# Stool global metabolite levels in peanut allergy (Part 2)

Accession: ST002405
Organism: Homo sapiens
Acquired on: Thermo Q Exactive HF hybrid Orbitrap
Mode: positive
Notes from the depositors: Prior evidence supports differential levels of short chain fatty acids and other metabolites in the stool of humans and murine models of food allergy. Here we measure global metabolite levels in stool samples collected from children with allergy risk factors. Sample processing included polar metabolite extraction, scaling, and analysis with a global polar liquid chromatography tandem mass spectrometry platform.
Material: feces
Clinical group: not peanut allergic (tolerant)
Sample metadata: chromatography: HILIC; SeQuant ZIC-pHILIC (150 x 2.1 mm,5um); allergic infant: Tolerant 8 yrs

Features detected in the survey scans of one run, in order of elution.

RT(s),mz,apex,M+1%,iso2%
410,284.1246,1.3e5,-,-
410,125.0714,1.1e5,-,-
410,324.1919,1.1e5,-,-
412,95.0609,6.4e5,-,-
412,216.1351,5.2e5,-,-
412,166.0501,4.9e5,-,-
412,140.6686,3.5e5,-,-
412,236.1119,2.8e5,-,-
412,189.0769,2.8e5,-,-
412,204.0868,2.0e5,-,-
412,326.0367,1.8e5,-,-
412,321.1573,1.8e5,-,-
412,287.1417,1.6e5,-,-
412,204.1603,1.5e5,-,-
412,346.1512,1.3e5,-,-
412,306.1532,1.3e5,-,-
412,293.1865,1.2e5,-,-
412,113.0602,1.2e5,-,-
412,218.1395,1.2e5,-,-
412,320.1979,1.2e5,-,-
412,335.1330,1.1e5,-,-
412,241.0815,1.1e5,-,-
412,330.1771,1.1e5,-,-
413,637.3271,4.5e5,50,-
413,210.1129,3.0e5,-,-
413,141.4650,2.9e5,-,-
413,287.1443,1.6e5,-,-
413,342.1533,1.3e5,-,-
413,163.0796,1.1e5,-,-
415,144.9825,5.7e5,-,-
415,114.0554,4.2e5,-,-
415,154.0501,2.1e5,-,-
415,139.0584,2.0e5,-,-
415,314.1215,1.6e5,-,-
415,142.0997,1.5e5,-,-
415,210.0760,1.4e5,-,-
415,126.0553,1.2e5,-,-
415,202.1441,1.1e5,-,-
415,275.1610,1.1e5,-,-
415,90.0920,1.1e5,-,-
416,241.1555,5.6e5,-,-
416,135.1019,3.4e5,-,-
416,187.0716,2.8e5,-,-
416,141.0060,2.4e5,-,-
416,180.1025,2.4e5,-,-
416,215.1399,2.0e5,-,-
416,297.1460,1.9e5,-,-
416,157.0974,1.5e5,-,-
416,267.1190,1.5e5,-,-
416,321.1539,1.4e5,-,-
416,149.0811,1.3e5,-,-
416,346.1486,1.3e5,-,-
416,298.1392,1.1e5,-,-
416,332.1609,1.1e5,-,-
416,183.0654,1.1e5,-,-
418,226.1073,4.7e5,-,-
418,259.1300,3.6e5,-,-
418,212.1032,3.3e5,-,-
418,153.9989,3.0e5,-,-
418,417.2082,2.9e5,-,-
418,203.0922,2.8e5,-,-
418,149.0236,2.5e5,-,-
418,241.1269,2.2e5,-,-
418,140.6998,2.1e5,-,-
418,326.0398,1.9e5,-,-
418,238.1072,1.9e5,-,-
418,834.3749,1.5e5,-,-
418,314.1246,1.5e5,-,-
418,168.0952,1.5e5,-,-
418,164.0743,1.4e5,-,-
418,103.0547,1.4e5,-,-
418,192.0692,1.4e5,-,-
418,302.1338,1.4e5,-,-
418,134.0813,1.4e5,-,-
419,214.1081,5.9e5,-,-
419,217.1193,4.9e5,-,-
419,250.1297,4.6e5,-,-
419,114.0918,3.9e5,-,-
419,243.1351,3.6e5,-,-
419,200.1036,3.6e5,-,-
419,256.0804,3.3e5,-,-
419,205.1189,2.9e5,-,-
419,169.0611,2.4e5,-,-
419,292.1376,2.3e5,-,-
419,159.1130,2.2e5,-,-
419,141.4336,1.9e5,-,-
419,280.1404,1.8e5,-,-
419,166.1250,1.5e5,-,-
419,316.1507,1.3e5,-,-
419,354.2867,1.2e5,-,-
419,222.0876,1.2e5,-,-
419,283.1277,1.2e5,-,-
419,272.1487,1.1e5,-,-
419,334.1129,1.1e5,-,-
419,163.0968,1.1e5,-,-
421,256.0826,4.5e5,-,-
421,141.0830,3.3e5,-,-
421,352.1257,2.8e5,-,-
421,141.1261,2.7e5,-,-
421,280.1374,2.5e5,-,-
421,141.0049,2.4e5,-,-
421,138.0408,1.9e5,-,-
421,308.1329,1.2e5,-,-
421,252.1239,1.2e5,-,-
422,175.1105,5.8e5,-,-
422,202.1079,5.7e5,-,-
422,164.0923,3.9e5,-,-
422,216.0870,3.8e5,-,-
422,262.1298,3.5e5,-,-
422,96.0687,3.4e5,-,-
422,141.0486,3.2e5,-,-
422,308.1234,2.9e5,-,-
422,243.1329,2.7e5,-,-
422,201.1231,2.7e5,-,-
422,213.0988,2.5e5,-,-
422,205.1178,2.4e5,-,-
422,153.9996,2.3e5,-,-
422,233.1143,2.1e5,-,-
422,292.1406,2.1e5,-,-
422,303.1681,2.0e5,-,-
422,203.0913,2.0e5,-,-
422,263.1089,1.6e5,-,-
422,216.1234,1.6e5,-,-
422,294.1531,1.5e5,-,-
422,218.0487,1.5e5,-,-
422,193.0974,1.4e5,-,-
422,259.0793,1.2e5,-,-
422,387.2703,1.2e5,-,-
422,243.0980,1.1e5,-,-
422,251.1019,1.1e5,-,-
424,250.1275,4.1e5,-,-
424,208.1186,3.9e5,-,-
424,262.1273,3.7e5,-,-
424,308.1202,3.1e5,-,-
424,352.1219,3.0e5,-,-
424,212.1038,2.9e5,-,-
424,241.1292,2.7e5,-,-
424,146.9807,2.4e5,-,-
424,198.1127,2.1e5,-,-
424,163.1332,2.0e5,-,-
424,238.1084,2.0e5,-,-
424,179.0818,1.9e5,-,-
424,196.0585,1.7e5,-,-
424,254.1316,1.7e5,-,-
424,276.1433,1.7e5,-,-
424,150.0762,1.6e5,-,-
424,232.1300,1.3e5,-,-
424,359.2633,1.3e5,-,-
424,266.1235,1.3e5,-,-
424,143.0666,1.3e5,-,-
424,192.0652,1.3e5,-,-
424,224.1127,1.3e5,-,-
424,200.0374,1.1e5,-,-
424,219.0978,1.1e5,-,-
424,238.0900,1.1e5,-,-
425,218.1025,4.8e5,-,-
425,302.1235,2.9e5,-,-
425,137.0747,2.6e5,-,-
425,206.1395,2.5e5,-,-
425,258.1537,2.4e5,-,-
425,140.6700,1.8e5,-,-
425,199.1081,1.6e5,-,-
425,231.1065,1.5e5,-,-
425,137.0809,1.4e5,-,-
425,214.0907,1.4e5,-,-
425,303.1646,1.3e5,-,-
425,141.0865,1.3e5,-,-
425,320.1958,1.2e5,-,-
425,120.0660,1.2e5,-,-
425,260.0660,1.2e5,-,-
425,287.1611,1.1e5,-,-
425,263.1018,1.1e5,-,-
427,302.1261,2.3e5,-,-
427,277.1163,1.9e5,-,-
427,233.1124,1.8e5,-,-
427,312.1536,1.7e5,-,-
427,263.1119,1.7e5,-,-
427,204.1231,1.7e5,-,-
427,277.0788,1.4e5,-,-
427,328.1381,1.2e5,-,-
427,255.0965,1.1e5,-,-
427,216.0977,1.1e5,-,-
427,258.1561,1.1e5,-,-
428,154.0727,3.2e5,-,-
428,245.1849,1.6e5,-,-
428,227.1277,1.5e5,-,-
428,231.1045,1.4e5,-,-
428,322.1487,1.2e5,-,-
428,222.0799,1.2e5,-,-
428,148.0607,1.2e5,-,-
428,247.1291,1.1e5,-,-
428,264.1454,1.1e5,-,-
428,133.0864,1.1e5,-,-
430,138.0432,3.7e5,-,-
430,167.0820,2.6e5,-,-
430,198.1129,2.2e5,-,-
430,245.1870,1.9e5,-,-
430,182.1029,1.8e5,-,-
430,192.0661,1.7e5,-,-
430,210.0767,1.6e5,-,-
